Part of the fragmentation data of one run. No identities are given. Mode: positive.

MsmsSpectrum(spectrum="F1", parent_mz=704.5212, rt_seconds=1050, m_z=[109.0940,120.0398,315.1590,347.2074,368.1805,371.2225,391.2642,403.2810,414.3156,430.3019,448.3289,450.3203,503.3005,526.2766,532.3911,669.4601,670.4699,687.4713], RelativeIntensity=[32,38,25,30,28,22,26,56,26,23,24,23,36,23,34,100,47,38])

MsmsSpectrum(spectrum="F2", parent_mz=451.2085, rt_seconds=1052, m_z=[105.0696,107.0860,119.0831,121.0969,136.0393,279.0938,321.2518,322.2591,339.2650,340.2711,356.2612,413.2831,414.2998,415.3032,416.3041,417.2852,431.2942,432.3076], RelativeIntensity=[7,7,3,3,4,4,7,3,27,7,5,5,100,39,6,3,11,5])

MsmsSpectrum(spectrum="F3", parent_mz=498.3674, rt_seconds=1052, m_z=[107.0854,120.0381,145.1067,271.1603,334.1605,335.2223,353.2501,367.2481,369.2457,371.2606,372.2553,385.2704,396.3191,403.2764,404.2851,417.7779,463.2756,465.1818], RelativeIntensity=[15,14,13,12,13,13,31,18,17,48,27,22,18,100,19,12,18,16])

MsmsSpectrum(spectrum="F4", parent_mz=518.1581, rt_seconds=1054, m_z=[120.0394,130.0499,146.0158,170.0527,270.0816,288.0826,289.2086,312.1219,315.0715,331.1818,345.0858,355.2625,363.0950,364.0992,483.3245,500.1350,516.2712,518.1559], RelativeIntensity=[15,14,11,14,23,10,19,12,13,13,13,68,100,13,21,10,15,22])

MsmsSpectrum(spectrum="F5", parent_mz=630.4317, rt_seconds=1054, m_z=[120.0434,286.1922,309.1912,396.3260,403.2647,406.2982,432.1574,442.3295,517.3989,547.3962,559.3979,571.3875,572.3894,573.3929,580.3856,615.2348,628.4292,630.4247], RelativeIntensity=[2,2,2,7,2,1,1,8,2,1,2,48,27,5,3,2,2,100])

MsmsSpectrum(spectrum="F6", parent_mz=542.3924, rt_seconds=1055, m_z=[105.0582,117.0994,304.1175,307.1776,347.1733,355.2621,356.2593,385.0746,386.0747,403.2087,405.1099,407.2787,468.3440,469.3435,474.2965,492.2850,524.2999,525.3599], RelativeIntensity=[38,41,34,38,38,73,71,100,59,39,45,44,56,42,91,40,49,40])

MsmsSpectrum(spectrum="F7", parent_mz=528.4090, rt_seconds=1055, m_z=[95.0836,109.0514,299.2526,318.0438,319.0398,319.2538,327.2010,328.2086,356.1005,357.1999,361.2881,392.1335,405.3233,474.3066,493.3722,494.3885,495.3737,511.3723], RelativeIntensity=[8,6,18,54,6,7,29,6,6,6,6,8,7,9,100,18,8,12])

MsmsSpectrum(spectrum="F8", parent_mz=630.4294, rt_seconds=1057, m_z=[98.0925,296.1147,353.2466,396.3191,397.3386,406.3074,415.2575,442.3267,443.3402,501.2048,517.3697,571.3867,572.3923,573.3888,580.3751,595.4130,628.3207,630.4239], RelativeIntensity=[3,1,1,11,2,1,1,13,3,1,4,56,27,6,3,1,2,100])

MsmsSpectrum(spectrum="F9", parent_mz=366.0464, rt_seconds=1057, m_z=[97.0053,105.0278,107.0826,123.0798,125.1249,156.0831,168.0776,171.1167,184.1251,259.0753,278.0454,287.0740,318.0463,319.0399,320.0743,348.1848,350.2466,364.1870], RelativeIntensity=[15,32,20,14,14,18,17,13,16,13,13,48,100,33,13,14,20,16])

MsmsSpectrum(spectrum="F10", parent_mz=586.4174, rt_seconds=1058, m_z=[105.0696,115.0480,120.0427,331.2481,347.1355,355.2496,389.1529,395.2624,414.2751,417.2043,433.1044,510.1249,531.3043,566.3071,571.2017,583.2864,584.3392,586.4162], RelativeIntensity=[15,18,21,13,12,15,15,17,17,13,13,15,19,22,13,14,21,100])

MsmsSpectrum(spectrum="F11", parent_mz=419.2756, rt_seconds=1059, m_z=[107.0811,169.1024,302.0970,323.2314,325.2515,335.2234,341.2428,342.2617,351.2329,352.2244,353.2482,369.2393,370.2491,371.2616,387.2488,388.2485,389.2552,401.2474], RelativeIntensity=[17,12,15,25,21,10,37,14,26,11,35,100,30,42,49,12,13,14])

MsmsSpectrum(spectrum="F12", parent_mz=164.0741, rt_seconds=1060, m_z=[103.0528,104.0514,105.0708,106.0734,121.0691,148.0806], RelativeIntensity=[18,6,100,23,6,12])

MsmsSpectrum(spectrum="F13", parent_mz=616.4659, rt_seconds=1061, m_z=[105.0311,132.0370,292.0689,316.1111,368.1106,371.2123,373.2624,380.0815,415.2471,441.1251,480.1176,516.3680,539.2177,581.4278,582.4431,599.4393,600.1595,600.4236], RelativeIntensity=[10,11,8,12,10,14,11,11,10,10,9,8,8,100,16,22,12,14])

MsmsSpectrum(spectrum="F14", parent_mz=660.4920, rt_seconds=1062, m_z=[119.0756,284.1414,285.1232,310.1093,371.2505,383.1168,419.2783,455.1356,459.2706,460.2741,625.4493,626.4520,627.4568,639.3437,640.3424,643.4467,658.3353,660.4843], RelativeIntensity=[8,10,10,8,8,8,34,9,17,8,100,23,9,8,10,20,14,92])

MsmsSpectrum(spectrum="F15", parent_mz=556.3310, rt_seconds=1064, m_z=[91.0478,95.0801,117.0867,120.0450,260.1650,333.1234,345.2166,351.2324,352.2182,369.2456,371.2403,387.2491,388.2622,419.2766,420.2868,421.2651,486.2861,522.3401], RelativeIntensity=[16,19,14,98,15,13,19,39,18,42,13,59,13,100,25,18,13,15])

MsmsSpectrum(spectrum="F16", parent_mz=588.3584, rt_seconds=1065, m_z=[93.0645,110.1010,119.0728,121.0995,294.1721,362.0726,363.1256,369.2821,371.2336,378.1509,399.2071,416.2058,419.2690,434.2000,538.3204,551.1514,572.1387,586.4113], RelativeIntensity=[33,27,37,100,87,24,30,35,37,29,33,34,55,27,25,33,24,36])

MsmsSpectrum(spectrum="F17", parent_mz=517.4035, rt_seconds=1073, m_z=[107.0814,128.1061,145.1346,288.0963,337.2513,339.2622,352.1694,467.3259,481.3702,482.3769,483.0639,483.3901,484.3937,499.3856,500.3915,501.4005,502.4099,517.3970], RelativeIntensity=[4,8,5,3,3,4,5,3,17,7,3,100,21,93,33,72,8,43])

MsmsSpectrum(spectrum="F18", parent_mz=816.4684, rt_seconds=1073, m_z=[109.0998,337.2563,353.2337,377.1620,455.3519,456.3703,497.3780,498.3775,515.4003,516.3715,517.3823,533.4121,534.3950,551.4042,552.4094,553.4262,740.4375,741.4716], RelativeIntensity=[12,24,12,10,14,12,18,21,16,12,10,18,21,100,93,19,18,20])

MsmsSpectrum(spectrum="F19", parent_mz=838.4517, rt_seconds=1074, m_z=[286.1482,310.1358,357.2434,371.2479,403.2820,413.3143,416.1627,417.1207,453.2758,471.3076,485.3733,539.3661,541.3831,555.3538,572.3746,573.3815,574.3904,575.3958], RelativeIntensity=[7,6,9,7,15,8,8,12,6,7,10,11,9,9,23,100,81,27])

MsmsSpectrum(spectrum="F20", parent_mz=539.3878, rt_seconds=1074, m_z=[133.0990,259.1441,291.1985,335.2224,359.2525,377.1487,405.1206,467.3244,468.3287,485.3305,486.3277,503.3425,504.3433,505.3603,507.3959,521.3416,522.3525,537.2045], RelativeIntensity=[13,14,15,13,14,16,16,100,43,66,46,59,19,13,19,61,17,16])

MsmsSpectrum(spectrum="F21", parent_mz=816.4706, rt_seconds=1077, m_z=[302.0711,337.2507,351.2121,434.1232,438.2375,441.2541,456.3691,489.3089,497.3568,498.3770,502.1135,506.2209,515.3845,525.3187,534.3884,551.4054,552.4064,553.4139], RelativeIntensity=[17,18,21,18,19,21,24,18,21,23,18,20,36,42,34,100,91,29])

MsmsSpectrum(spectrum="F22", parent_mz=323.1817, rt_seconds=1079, m_z=[96.0362,107.0781,115.0490,116.0488,135.1103,137.0926,154.1075,261.1723,262.0627,265.2193,279.1879,287.2215,291.2066,304.1533,304.7167,307.0839,321.1584,323.1819], RelativeIntensity=[6,5,5,4,4,4,4,4,4,4,11,4,4,4,6,6,4,100])

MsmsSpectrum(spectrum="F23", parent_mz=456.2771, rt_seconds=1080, m_z=[91.0534,98.9833,105.0593,107.0775,261.0371,265.0717,269.1017,310.1549,314.2442,315.2464,318.1635,337.2015,380.1773,408.3356,420.2614,439.2145,441.1817,454.2889], RelativeIntensity=[42,39,38,57,37,40,42,39,40,68,40,53,42,43,40,41,40,100])

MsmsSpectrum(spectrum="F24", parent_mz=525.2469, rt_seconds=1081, m_z=[95.0801,102.0505,108.0414,109.1017,120.0556,126.0522,136.0382,141.0869,154.0530,164.0363,265.0852,266.0890,283.0938,284.0934,386.0808,470.3238,493.3618,523.2269], RelativeIntensity=[19,13,16,14,11,13,99,10,11,9,100,17,88,11,7,11,7,7])

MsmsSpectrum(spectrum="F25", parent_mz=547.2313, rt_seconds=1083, m_z=[136.0814,257.0934,294.0629,303.2197,305.0715,306.0630,309.1427,312.1146,355.2161,363.0939,365.2022,367.0795,384.1998,413.0505,435.1469,513.2466,544.2834,545.3387], RelativeIntensity=[18,18,22,18,100,23,17,23,17,26,26,17,97,28,23,31,16,39])

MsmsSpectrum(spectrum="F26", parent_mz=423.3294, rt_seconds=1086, m_z=[105.0662,118.0737,131.0844,132.0373,144.0835,146.0616,255.0860,275.1910,281.2252,285.2136,345.2178,353.2593,355.2613,369.2636,371.2544,386.2346,390.2466,421.1540], RelativeIntensity=[44,39,31,34,33,49,34,32,29,31,32,77,100,54,78,40,30,32])

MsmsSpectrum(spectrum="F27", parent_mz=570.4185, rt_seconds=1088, m_z=[119.0858,249.0676,266.1047,281.0918,283.1864,289.0769,295.1327,314.0637,315.2623,327.1876,371.2292,372.2351,484.1996,496.2575,536.3467,551.2257,553.4040,570.4101], RelativeIntensity=[16,14,17,18,21,17,17,15,19,19,100,47,15,15,20,20,57,76])

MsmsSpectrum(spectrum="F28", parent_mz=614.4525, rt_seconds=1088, m_z=[287.1669,288.0920,291.1764,298.0856,315.2640,327.1947,371.2297,415.2496,416.2529,480.1542,535.4102,579.4033,581.4333,597.1968,597.4137,598.4191,599.4246,612.2354], RelativeIntensity=[9,10,10,12,16,14,16,100,12,8,15,15,10,8,45,15,18,17])

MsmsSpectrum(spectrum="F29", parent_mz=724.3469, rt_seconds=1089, m_z=[109.0986,296.0857,305.1706,307.1858,316.1108,327.1537,345.1560,351.2534,431.1902,433.1952,449.1932,517.2275,551.5123,603.2562,621.2581,622.2943,721.4067,724.3517], RelativeIntensity=[42,23,47,27,45,26,95,25,100,25,22,71,25,22,37,24,23,39])

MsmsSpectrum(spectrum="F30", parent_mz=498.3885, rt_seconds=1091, m_z=[105.0570,107.0785,109.1049,273.1113,300.0942,301.0964,319.1105,355.2756,363.0952,409.3103,410.3136,425.3000,427.3185,428.3211,445.3317,446.3319,463.3564,496.2408], RelativeIntensity=[8,10,9,15,14,33,63,9,46,83,30,11,100,44,50,13,26,9])

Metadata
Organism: Streptomyces
Mass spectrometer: micrOTOF-Q II
Preparation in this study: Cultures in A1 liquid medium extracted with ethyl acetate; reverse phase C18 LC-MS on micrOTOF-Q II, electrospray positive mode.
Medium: A1 liquid medium
Insecticidal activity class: A
Extract: ethyl acetate
Material: bacterial culture extract
Method: C18 reverse phase, ESI positive, micrOTOF-Q II
Project: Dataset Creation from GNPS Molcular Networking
